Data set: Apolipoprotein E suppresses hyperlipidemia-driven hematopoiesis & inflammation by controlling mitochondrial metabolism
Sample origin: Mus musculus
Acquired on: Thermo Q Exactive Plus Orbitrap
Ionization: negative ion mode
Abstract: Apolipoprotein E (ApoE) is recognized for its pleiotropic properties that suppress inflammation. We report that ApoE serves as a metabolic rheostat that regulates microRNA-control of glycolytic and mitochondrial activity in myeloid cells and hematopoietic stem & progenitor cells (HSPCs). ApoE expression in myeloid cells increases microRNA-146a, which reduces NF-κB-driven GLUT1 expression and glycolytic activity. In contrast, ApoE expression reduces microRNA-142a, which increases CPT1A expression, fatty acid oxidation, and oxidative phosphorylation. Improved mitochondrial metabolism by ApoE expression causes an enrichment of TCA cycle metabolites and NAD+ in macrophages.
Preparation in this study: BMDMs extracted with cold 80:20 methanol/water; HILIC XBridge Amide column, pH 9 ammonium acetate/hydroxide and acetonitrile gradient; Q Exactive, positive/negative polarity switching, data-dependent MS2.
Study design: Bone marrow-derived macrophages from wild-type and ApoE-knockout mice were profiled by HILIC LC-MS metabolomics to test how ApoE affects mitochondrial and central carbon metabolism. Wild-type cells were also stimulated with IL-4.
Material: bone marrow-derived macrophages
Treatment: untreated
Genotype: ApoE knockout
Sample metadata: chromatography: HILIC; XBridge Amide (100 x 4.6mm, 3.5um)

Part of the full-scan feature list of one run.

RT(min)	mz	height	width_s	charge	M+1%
3.25	156.0015	3.2e5	409	-	-
3.25	193.0872	2.7e5	18	-	-
3.25	357.1496	2.5e5	10	-	-
3.25	511.2914	2.3e5	8	-	-
3.25	393.2681	2.0e5	8	-	-
3.25	339.1222	1.9e5	10	-	-
3.25	211.0979	1.9e5	18	-	-
3.25	60.2875	1.8e5	8	-	-
3.25	339.1450	1.8e5	23	-	-
3.25	300.1279	1.8e5	7	-	-
3.25	375.2203	1.7e5	13	-	-
3.25	341.0702	1.7e5	10	-	-
3.25	391.2132	1.7e5	10	-	-
3.25	419.2445	1.6e5	13	-	-
3.25	339.2548	1.6e5	23	-	-
3.25	449.2193	1.5e5	7	-	-
3.25	383.3172	1.5e5	18	-	-
3.25	389.2554	1.5e5	7	-	-
3.25	300.2264	1.4e5	10	-	-
3.25	381.1937	1.4e5	23	-	-
3.25	286.2107	1.4e5	20	-	-
3.25	88.0043	9.9e4	38	-	-
3.28	167.0385	5.5e5	12	-	-
3.28	155.0716	5.1e5	22	-	-
3.28	313.1661	5.0e5	13	-	-
3.28	157.9943	4.4e5	233	-	-
3.28	491.3051	3.9e5	7	-	-
3.28	228.0517	3.7e5	10	-	-
3.28	235.0649	3.5e5	12	-	-
3.28	255.3423	3.0e5	8	-	-
3.28	505.1351	2.8e5	7	-	-
3.28	301.2384	2.7e5	10	-	-
3.28	331.2130	2.5e5	22	-	-
3.28	313.1469	2.0e5	7	-	-
3.28	283.1190	1.9e5	22	-	-
3.28	291.2097	1.7e5	7	-	-
3.28	369.2653	1.7e5	15	-	-
3.28	355.2860	1.7e5	16	-	-
3.28	515.2864	1.4e5	7	-	-
3.28	497.4216	1.4e5	7	-	-
3.28	62.0214	1.2e5	40	-	-
3.30	165.0411	9.2e5	10	-	-
3.30	225.0623	7.2e5	10	-	-
3.30	271.0825	6.3e5	10	-	-
3.30	329.2339	4.0e5	23	-	-
3.30	251.2017	3.7e5	12	-	-
3.30	311.2596	3.5e5	13	-	-
3.30	281.1083	3.3e5	7	-	-
3.30	497.2752	3.2e5	8	-	-
3.30	108.9020	1.6e5	30	-	-
3.30	331.1562	1.4e5	13	-	-
3.30	132.9545	1.4e5	22	-	-
3.33	461.1825	9.5e5	10	1	22
3.33	239.2019	8.0e5	10	-	-
3.33	299.2231	6.5e5	18	-	-
3.33	313.2388	6.0e5	18	-	-
3.33	287.2231	5.5e5	10	-	-
3.33	249.1861	5.2e5	7	-	-
3.33	323.1899	4.3e5	10	-	-
3.33	325.1787	3.9e5	8	-	-
3.33	309.2054	3.7e5	8	-	-
3.33	158.9115	2.9e5	23	-	-
3.33	225.1136	2.5e5	23	-	-
3.33	293.1762	2.2e5	7	-	-
3.33	305.1760	2.2e5	10	-	-
3.33	190.8843	2.0e5	10	-	-
3.33	168.0304	1.9e5	8	-	-
3.33	337.1274	1.8e5	10	-	-
3.33	192.8838	1.7e5	7	-	-
3.33	251.1326	1.6e5	25	-	-
3.33	341.2340	1.5e5	41	-	-
3.33	343.1772	1.4e5	8	-	-
3.33	209.1184	1.3e5	15	-	-
3.36	162.9031	8.2e5	10	-	-
3.36	148.9062	5.9e5	7	-	-
3.36	164.9001	5.5e5	10	-	-
3.36	285.1346	5.3e5	25	-	-
3.36	169.0873	5.2e5	13	-	-
3.36	273.2073	4.4e5	10	-	-
3.36	311.1628	3.0e5	8	-	-
3.36	237.1861	3.0e5	13	-	-
3.36	339.1821	2.6e5	22	-	-
3.36	327.2907	2.4e5	17	-	-
3.36	299.0266	1.9e5	7	-	-
3.36	223.0650	1.8e5	12	-	-
3.36	325.2388	1.3e5	27	-	-
3.36	125.0974	1.3e5	8	-	-
3.36	228.1325	1.2e5	20	-	-
3.36	167.8779	1.2e5	7	-	-
3.36	345.2441	1.2e5	10	-	-
3.36	383.2808	1.1e5	12	-	-
3.39	151.0403	8.5e5	10	-	-
3.39	180.8791	6.0e5	8	-	-
3.39	135.0453	6.0e5	17	-	-
3.39	362.1727	5.6e5	13	-	-
3.39	295.1898	3.4e5	12	-	-
3.39	194.9061	1.4e5	13	-	-
3.39	156.0668	1.1e5	10	-	-
3.42	237.8395	1.0e6	7	-	-
3.42	155.8744	8.1e5	7	-	-
